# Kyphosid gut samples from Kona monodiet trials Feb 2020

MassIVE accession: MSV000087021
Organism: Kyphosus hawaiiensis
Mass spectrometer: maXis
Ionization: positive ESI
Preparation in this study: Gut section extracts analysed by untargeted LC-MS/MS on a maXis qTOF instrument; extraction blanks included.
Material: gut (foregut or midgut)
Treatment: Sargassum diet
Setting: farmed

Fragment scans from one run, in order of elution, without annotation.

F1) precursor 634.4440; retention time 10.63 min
90.9785 (Intensität 2) 158.9633 (Intensität 6) 216.9251 (Intensität 4) 226.9519 (Intensität 6) 284.8128 (Intensität 2) 392.1830 (Intensität 2) 465.2323 (Intensität 3) 497.2595 (Intensität 6) 498.2697 (Intensität 2) 550.4607 (Intensität 6) 551.4648 (Intensität 2) 632.4324 (Intensität 7) 634.4454 (Intensität 100)

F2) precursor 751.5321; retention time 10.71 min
158.9652 (Intensität 5) 216.9222 (Intensität 19) 218.9197 (Intensität 8) 226.9521 (Intensität 18) 237.1079 (Intensität 5) 345.0105 (Intensität 4) 495.2943 (Intensität 9) 495.3529 (Intensität 5) 497.3054 (Intensität 5) 523.3245 (Intensität 7) 620.4317 (Intensität 23) 621.4428 (Intensität 7) 622.4412 (Intensität 5) 634.4456 (Intensität 7) 635.4498 (Intensität 4) 751.5329 (Intensität 100)

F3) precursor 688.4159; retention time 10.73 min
80.9492 (Intensität 4) 90.9772 (Intensität 7) 158.9642 (Intensität 8) 216.9209 (Intensität 15) 226.9504 (Intensität 15) 352.8969 (Intensität 4) 620.4307 (Intensität 100) 621.4333 (Intensität 24) 622.4239 (Intensität 8) 623.4393 (Intensität 5) 634.4485 (Intensität 16) 685.3882 (Intensität 4) 685.4369 (Intensität 10) 685.5486 (Intensität 3) 686.4404 (Intensität 7)

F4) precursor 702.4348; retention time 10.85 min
158.9651 (Intensität 6) 200.9533 (Intensität 4) 226.9512 (Intensität 22) 632.4261 (Intensität 3) 633.4523 (Intensität 4) 634.4467 (Intensität 100) 635.4495 (Intensität 33) 636.3972 (Intensität 4) 636.4489 (Intensität 7) 637.4621 (Intensität 5) 700.5947 (Intensität 4) 702.4258 (Intensität 5)

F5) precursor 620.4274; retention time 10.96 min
168.0023 (Intensität 5) 269.9381 (Intensität 4) 287.9458 (Intensität 7) 289.9431 (Intensität 7) 291.9353 (Intensität 6) 331.9525 (Intensität 10) 351.9587 (Intensität 7) 353.9548 (Intensität 5) 354.9394 (Intensität 4) 373.9668 (Intensität 4) 393.9697 (Intensität 15) 411.9842 (Intensität 4) 413.9750 (Intensität 11) 415.9675 (Intensität 9) 455.9848 (Intensität 24) 457.9791 (Intensität 8) 475.9901 (Intensität 18) 477.9904 (Intensität 29) 540.0054 (Intensität 100) 541.0044 (Intensität 6) 558.0138 (Intensität 28) 559.0165 (Intensität 6) 617.5351 (Intensität 5) 618.5138 (Intensität 4) 620.4297 (Intensität 96)

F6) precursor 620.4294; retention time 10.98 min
123.0430 (Intensität 6) 289.9436 (Intensität 5) 290.9285 (Intensität 6) 309.9485 (Intensität 4) 329.9569 (Intensität 5) 331.9535 (Intensität 7) 351.9623 (Intensität 7) 353.9595 (Intensität 4) 373.9647 (Intensität 5) 393.9724 (Intensität 12) 413.9728 (Intensität 12) 415.9715 (Intensität 12) 455.9875 (Intensität 16) 475.9946 (Intensität 21) 477.0037 (Intensität 6) 477.9901 (Intensität 45) 478.9794 (Intensität 4) 540.0044 (Intensität 90) 541.0107 (Intensität 7) 558.0135 (Intensität 16) 559.0194 (Intensität 5) 617.4506 (Intensität 5) 620.4285 (Intensität 100)

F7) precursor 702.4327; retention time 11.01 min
123.0419 (Intensität 8) 158.9628 (Intensität 5) 223.0943 (Intensität 4) 226.9538 (Intensität 17) 362.9237 (Intensität 5) 497.2642 (Intensität 10) 634.4454 (Intensität 100) 635.4478 (Intensität 37) 636.4503 (Intensität 11)

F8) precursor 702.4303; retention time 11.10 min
90.9781 (Intensität 6) 158.9653 (Intensität 15) 200.9529 (Intensität 3) 226.9503 (Intensität 47) 227.9537 (Intensität 4) 294.9421 (Intensität 5) 362.9267 (Intensität 4) 430.9118 (Intensität 3) 497.2598 (Intensität 5) 634.4453 (Intensität 100) 635.4459 (Intensität 39) 636.4506 (Intensität 13) 637.4679 (Intensität 6)

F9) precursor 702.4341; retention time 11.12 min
90.9777 (Intensität 7) 158.9649 (Intensität 13) 200.9531 (Intensität 5) 209.0810 (Intensität 4) 216.9243 (Intensität 5) 226.9505 (Intensität 36) 362.9267 (Intensität 4) 497.2605 (Intensität 9) 632.4378 (Intensität 3) 634.4463 (Intensität 100) 635.4503 (Intensität 41) 636.4512 (Intensität 14) 637.4704 (Intensität 4) 699.5413 (Intensität 3)

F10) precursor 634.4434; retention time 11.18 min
90.9772 (Intensität 3) 135.0046 (Intensität 1) 158.9641 (Intensität 7) 226.9517 (Intensität 16) 287.1977 (Intensität 1) 497.2626 (Intensität 6) 632.4432 (Intensität 1) 634.4454 (Intensität 100)

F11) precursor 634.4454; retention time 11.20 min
90.9777 (Intensität 3) 158.9641 (Intensität 7) 162.0491 (Intensität 2) 226.9512 (Intensität 16) 497.2616 (Intensität 3) 632.4057 (Intensität 2) 634.4448 (Intensität 100)

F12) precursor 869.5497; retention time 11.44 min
158.9655 (Intensität 13) 216.9216 (Intensität 7) 226.9518 (Intensität 50) 294.9393 (Intensität 6) 362.9266 (Intensität 12) 430.9096 (Intensität 9) 498.8993 (Intensität 4) 533.2555 (Intensität 33) 534.2523 (Intensität 11) 592.2690 (Intensität 31) 593.2773 (Intensität 100) 594.2789 (Intensität 25) 634.4473 (Intensität 6) 799.4996 (Intensität 4) 869.5573 (Intensität 69)

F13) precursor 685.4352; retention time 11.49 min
216.9230 (Intensität 4) 226.9516 (Intensität 3) 618.5748 (Intensität 7) 619.5837 (Intensität 2) 620.4251 (Intensität 6) 621.4355 (Intensität 2) 685.4352 (Intensität 100)

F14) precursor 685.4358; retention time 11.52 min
158.9646 (Intensität 1) 216.9215 (Intensität 1) 226.9494 (Intensität 1) 618.5799 (Intensität 1) 619.5782 (Intensität 1) 620.4316 (Intensität 2) 683.5250 (Intensität 1) 685.4356 (Intensität 100)

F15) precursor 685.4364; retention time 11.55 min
158.9624 (Intensität 1) 226.9511 (Intensität 1) 620.4278 (Intensität 1) 685.4360 (Intensität 100)

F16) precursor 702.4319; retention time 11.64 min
90.9772 (Intensität 4) 158.9646 (Intensität 14) 226.9512 (Intensität 56) 227.9541 (Intensität 3) 362.9230 (Intensität 5) 497.2577 (Intensität 4) 634.4462 (Intensität 100) 635.4484 (Intensität 35) 636.3992 (Intensität 5) 636.4465 (Intensität 15) 637.4513 (Intensität 3) 699.5901 (Intensität 3) 700.6393 (Intensität 3)

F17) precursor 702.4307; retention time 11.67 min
90.9780 (Intensität 6) 158.9649 (Intensität 13) 226.9519 (Intensität 62) 362.9294 (Intensität 5) 430.9137 (Intensität 3) 497.2596 (Intensität 10) 634.4475 (Intensität 100) 635.4467 (Intensität 37) 636.4474 (Intensität 9)

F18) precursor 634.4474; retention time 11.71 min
90.9764 (Intensität 3) 123.0442 (Intensität 3) 158.9649 (Intensität 16) 226.9518 (Intensität 32) 362.9265 (Intensität 3) 497.2648 (Intensität 6) 563.4562 (Intensität 3) 634.4453 (Intensität 100)

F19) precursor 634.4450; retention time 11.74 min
90.9778 (Intensität 5) 158.9651 (Intensität 14) 226.9514 (Intensität 36) 362.9276 (Intensität 3) 497.2659 (Intensität 5) 634.4462 (Intensität 100)

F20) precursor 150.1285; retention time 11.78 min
98.0842 (Intensität 30) 107.0727 (Intensität 76) 111.0922 (Intensität 50) 122.0961 (Intensität 100) 125.1075 (Intensität 28) 150.1283 (Intensität 24)

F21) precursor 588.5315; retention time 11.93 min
90.9785 (Intensität 8) 158.9636 (Intensität 16) 226.9496 (Intensität 7) 588.5331 (Intensität 100)

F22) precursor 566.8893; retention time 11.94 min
90.9778 (Intensität 8) 158.9640 (Intensität 30) 226.9507 (Intensität 40) 252.2680 (Intensität 9) 253.2726 (Intensität 4) 264.2685 (Intensität 100) 265.2720 (Intensität 22) 266.2719 (Intensität 2) 282.2802 (Intensität 14) 283.2807 (Intensität 4) 284.2920 (Intensität 3) 497.2636 (Intensität 3) 548.5408 (Intensität 3)

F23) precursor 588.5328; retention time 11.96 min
216.9222 (Intensität 5) 226.9530 (Intensität 6) 588.5322 (Intensität 100)

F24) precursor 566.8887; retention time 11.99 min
90.9775 (Intensität 17) 158.9643 (Intensität 35) 162.0491 (Intensität 3) 226.9517 (Intensität 61) 227.9573 (Intensität 6) 252.2681 (Intensität 14) 264.2689 (Intensität 100) 265.2715 (Intensität 26) 282.2794 (Intensität 17) 283.2861 (Intensität 2) 284.2943 (Intensität 4) 294.9385 (Intensität 3) 362.9268 (Intensität 3) 497.2655 (Intensität 3) 498.2594 (Intensität 2) 548.5431 (Intensität 3)

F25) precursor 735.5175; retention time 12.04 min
90.9776 (Intensität 5) 158.9635 (Intensität 10) 226.9506 (Intensität 27) 667.5262 (Intensität 100) 668.5304 (Intensität 37) 669.5332 (Intensität 15)

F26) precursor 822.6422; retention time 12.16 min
158.9628 (Intensität 3) 226.9505 (Intensität 2) 822.6440 (Intensität 100)

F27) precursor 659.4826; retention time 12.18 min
158.9659 (Intensität 6) 197.0775 (Intensität 5) 249.1453 (Intensität 6) 588.5361 (Intensität 20) 589.5388 (Intensität 7) 591.4939 (Intensität 100) 592.4971 (Intensität 40) 593.5018 (Intensität 13)

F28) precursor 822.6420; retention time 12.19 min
226.9519 (Intensität 4) 822.6414 (Intensität 100)

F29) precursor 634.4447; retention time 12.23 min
90.9759 (Intensität 5) 123.0422 (Intensität 3) 158.9653 (Intensität 14) 226.9512 (Intensität 44) 362.9229 (Intensität 2) 497.2682 (Intensität 3) 634.4454 (Intensität 100)

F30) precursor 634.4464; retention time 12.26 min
90.9775 (Intensität 8) 158.9633 (Intensität 20) 226.9511 (Intensität 39) 227.9539 (Intensität 2) 353.1675 (Intensität 1) 497.2575 (Intensität 4) 634.4448 (Intensität 100)

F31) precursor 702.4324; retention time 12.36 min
90.9770 (Intensität 3) 158.9647 (Intensität 10) 216.9236 (Intensität 2) 226.9517 (Intensität 48) 227.9533 (Intensität 3) 294.9375 (Intensität 2) 362.9270 (Intensität 13) 430.9109 (Intensität 2) 634.4450 (Intensität 100) 635.4464 (Intensität 46) 636.4464 (Intensität 12) 637.4458 (Intensität 3)

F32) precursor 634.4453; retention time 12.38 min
90.9778 (Intensität 2) 158.9642 (Intensität 6) 226.9507 (Intensität 12) 227.9551 (Intensität 1) 362.9251 (Intensität 1) 406.1993 (Intensität 2) 497.2630 (Intensität 1) 550.4547 (Intensität 1) 634.4447 (Intensität 100)

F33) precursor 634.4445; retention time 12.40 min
90.9781 (Intensität 1) 158.9635 (Intensität 6) 226.9514 (Intensität 18) 227.9558 (Intensität 1) 294.9387 (Intensität 1) 362.9289 (Intensität 1) 406.2006 (Intensität 1) 497.2563 (Intensität 1) 632.4276 (Intensität 1) 634.4451 (Intensität 100)

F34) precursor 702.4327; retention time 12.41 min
90.9778 (Intensität 6) 158.9645 (Intensität 22) 226.9516 (Intensität 100) 227.9548 (Intensität 3) 294.9392 (Intensität 7) 362.9254 (Intensität 18) 430.9147 (Intensität 9) 634.4448 (Intensität 75) 635.4479 (Intensität 32) 636.4503 (Intensität 8)

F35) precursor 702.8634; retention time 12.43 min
90.9776 (Intensität 6) 158.9641 (Intensität 22) 226.9518 (Intensität 100) 227.9538 (Intensität 3) 294.9383 (Intensität 5) 362.9259 (Intensität 16) 430.9138 (Intensität 8) 634.4455 (Intensität 8) 635.4507 (Intensität 3)
